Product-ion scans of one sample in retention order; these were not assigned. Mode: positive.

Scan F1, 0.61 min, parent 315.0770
315.073|100%
315.078|100%
298.279|62%
298.274|29%
298.287|29%
298.269|25%
298.294|25%
248.241|13%
266.258|13%

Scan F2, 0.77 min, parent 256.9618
256.958|100%
173.124|23%
98.975|15%
98.982|15%
196.911|15%
240.143|15%

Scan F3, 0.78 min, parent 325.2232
325.225|100%
283.171|9%
59.053|4%

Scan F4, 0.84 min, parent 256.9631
256.962|100%
256.967|100%
98.977|10%
173.126|10%
187.148|10%
240.154|10%

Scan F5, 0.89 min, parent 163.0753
163.075|100%
105.032|22%
105.041|22%
77.041|11%
89.061|11%
55.056|5%

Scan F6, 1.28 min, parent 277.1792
277.180|100%
221.116|41%
221.110|23%
221.127|23%
165.057|13%
216.947|13%
221.104|13%

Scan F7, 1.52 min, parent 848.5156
848.512|100%
848.520|61%
59.063|4%

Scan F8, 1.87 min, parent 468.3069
468.313|100%
468.307|86%
468.301|68%
184.072|18%
184.066|14%
184.079|14%

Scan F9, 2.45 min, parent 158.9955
98.975|100%
98.978|87%
98.981|61%
98.971|52%
158.993|26%
99.977|13%
54.994|9%
54.989|8%

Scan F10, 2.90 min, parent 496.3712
184.072|100%
478.327|91%
104.109|44%
494.797|28%

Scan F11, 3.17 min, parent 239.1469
239.148|100%
133.084|16%
89.062|10%
89.058|6%
155.087|6%
197.094|6%
197.139|6%
221.131|6%
203.174|3%
207.057|3%
211.108|3%
221.152|3%
221.218|3%
222.137|3%

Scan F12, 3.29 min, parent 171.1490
171.149|100%
89.069|5%
67.059|3%
69.040|3%

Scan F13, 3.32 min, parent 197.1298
197.127|100%
197.131|80%
113.036|25%
155.087|25%
155.080|20%
152.927|10%
152.937|10%
155.076|10%
73.040|5%

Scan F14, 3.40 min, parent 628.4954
628.500|100%
628.493|83%
568.240|12%
611.459|12%
177.106|6%
197.225|6%
569.737|6%
576.753|6%
584.149|6%
585.191|6%
590.336|6%

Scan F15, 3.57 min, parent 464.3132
464.312|100%
464.319|76%
447.124|38%
447.118|33%
447.100|28%
447.112|19%
431.081|14%
447.106|14%
310.308|9%
404.211|9%

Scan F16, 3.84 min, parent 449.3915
59.060|100%
449.398|100%
449.392|76%

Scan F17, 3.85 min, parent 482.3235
482.322|100%
341.298|53%
341.311|37%
465.379|31%
341.319|26%
283.175|10%

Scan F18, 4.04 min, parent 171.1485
171.147|100%
171.151|92%
89.068|8%
72.042|5%
72.047|5%
83.091|5%
135.128|5%

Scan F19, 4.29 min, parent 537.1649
537.165|100%
537.158|93%
504.108|16%
520.146|16%
281.051|10%
520.120|10%
282.049|6%
504.089|6%
528.866|3%

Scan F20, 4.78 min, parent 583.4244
583.429|100%
583.418|81%
59.060|5%
301.202|5%
435.882|5%
459.821|5%
461.829|5%
477.867|5%
477.938|5%
479.224|5%
479.267|5%
481.215|5%
485.358|5%

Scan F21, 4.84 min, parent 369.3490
369.353|100%
369.347|55%
161.127|11%
325.969|11%
59.065|5%
83.091|5%

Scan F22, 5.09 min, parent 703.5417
703.546|100%
155.101|8%

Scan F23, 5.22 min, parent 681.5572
681.559|100%
681.566|100%
681.551|77%
672.973|22%
161.117|11%

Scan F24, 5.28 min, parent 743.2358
743.235|100%
743.228|71%
59.069|12%
59.062|8%

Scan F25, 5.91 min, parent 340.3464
340.346|100%
340.351|70%
59.063|10%
102.132|10%
323.177|10%
323.320|10%

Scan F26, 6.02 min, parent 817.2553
817.267|100%
817.243|80%
817.251|66%
757.150|6%
59.064|3%

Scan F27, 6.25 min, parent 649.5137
649.521|100%
184.075|11%
464.292|11%

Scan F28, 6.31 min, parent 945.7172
945.721|100%
945.708|28%
883.819|10%
901.866|4%
902.074|4%
905.583|4%
914.034|4%
914.119|4%
914.491|4%
914.786|4%
914.850|4%
915.482|4%
915.795|4%
916.611|4%
930.877|4%
936.606|4%
937.203|4%

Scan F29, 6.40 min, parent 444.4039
427.378|100%
427.367|67%
427.373|67%
185.118|50%
427.390|50%
444.404|50%
185.110|22%
297.243|22%
315.244|22%
315.249|22%
427.355|22%

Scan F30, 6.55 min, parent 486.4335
486.432|100%
59.065|16%
59.060|10%
59.070|10%
60.071|10%
298.987|5%
301.146|5%
364.061|5%
382.778|5%
398.350|5%
398.993|5%

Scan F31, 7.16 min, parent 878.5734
878.562|100%
878.575|38%
878.583|25%
151.188|4%

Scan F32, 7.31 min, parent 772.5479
772.554|100%
772.538|73%
710.829|10%
104.107|5%

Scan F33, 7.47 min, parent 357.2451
357.246|100%
297.270|17%
340.224|17%
348.261|11%
59.062|5%

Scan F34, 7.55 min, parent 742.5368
742.530|100%
742.542|73%
184.072|9%

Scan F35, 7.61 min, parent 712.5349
712.540|100%
701.566|71%
701.551|61%
712.533|61%
701.533|39%
701.544|39%
701.559|39%

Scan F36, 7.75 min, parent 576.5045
576.497|100%
576.504|91%
106.049|5%
235.213|5%
351.193|5%
456.171|5%
458.939|5%
463.408|5%
472.323|5%
472.965|5%
496.426|5%
498.718|5%
516.884|5%
541.466|5%
558.464|5%
559.305|5%

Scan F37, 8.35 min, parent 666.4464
666.443|100%
59.057|6%
59.061|6%
446.940|6%
526.447|6%
591.336|6%
604.200|6%

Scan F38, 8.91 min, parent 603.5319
603.525|100%
603.535|65%
147.080|5%
208.058|5%
317.070|5%
361.271|5%
519.998|5%
556.829|5%
562.421|5%
583.916|5%
586.332|5%
586.921|5%
601.673|5%

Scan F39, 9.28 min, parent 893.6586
893.670|100%
893.653|77%
835.598|52%
835.610|38%
835.622|33%
835.565|28%
830.586|14%

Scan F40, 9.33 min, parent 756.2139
730.582|100%
184.066|50%

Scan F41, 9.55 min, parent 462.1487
445.124|100%
445.115|75%
462.147|75%
445.106|60%
429.094|45%
429.088|40%
445.133|40%
445.139|30%
341.016|25%
429.076|25%
445.148|20%
429.103|15%
429.068|10%

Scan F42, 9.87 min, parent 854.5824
796.570|100%
796.582|99%
796.606|64%
796.551|57%
854.582|51%
753.613|42%

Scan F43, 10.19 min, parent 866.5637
866.559|100%
866.575|50%
751.561|14%
751.518|9%
808.565|9%
204.145|4%

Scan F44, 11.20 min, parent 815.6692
757.620|100%
815.668|74%
757.600|47%
757.643|39%
757.635|31%
757.569|23%

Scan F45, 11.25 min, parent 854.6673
854.658|100%
796.616|95%
854.670|83%
796.628|73%
796.604|67%
796.636|61%
854.679|55%
786.591|50%
796.592|39%
844.638|39%
786.579|33%

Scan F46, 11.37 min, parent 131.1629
131.162|100%
131.165|85%
57.070|5%
60.052|5%
72.046|5%
89.039|5%
89.064|5%
89.112|5%
113.074|5%

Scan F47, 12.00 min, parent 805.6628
805.651|100%
805.663|86%
747.592|64%
747.608|64%
747.627|49%
747.577|39%
747.635|34%
747.646|24%

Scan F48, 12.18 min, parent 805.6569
805.647|100%
747.604|70%
747.592|65%
805.667|59%
747.616|54%
747.631|27%
747.569|16%
746.635|11%
747.531|11%
796.641|11%

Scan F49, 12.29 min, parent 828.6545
828.648|100%
828.660|76%
770.610|57%
770.617|57%
770.586|42%
770.594|38%
770.578|23%

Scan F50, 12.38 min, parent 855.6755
855.679|100%
855.666|88%
797.598|82%
797.614|75%
797.630|75%
797.606|61%
797.638|57%
797.646|48%
797.586|39%
796.609|17%

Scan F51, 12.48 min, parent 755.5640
755.555|100%
755.571|91%
755.563|78%
258.236|4%
283.168|4%
393.301|4%

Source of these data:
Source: Homo sapiens
Preparation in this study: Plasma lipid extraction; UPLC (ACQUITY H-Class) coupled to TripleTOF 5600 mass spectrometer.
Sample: clinical group: cervical intraepithelial neoplasia grade 2/3; material: plasma
Dataset: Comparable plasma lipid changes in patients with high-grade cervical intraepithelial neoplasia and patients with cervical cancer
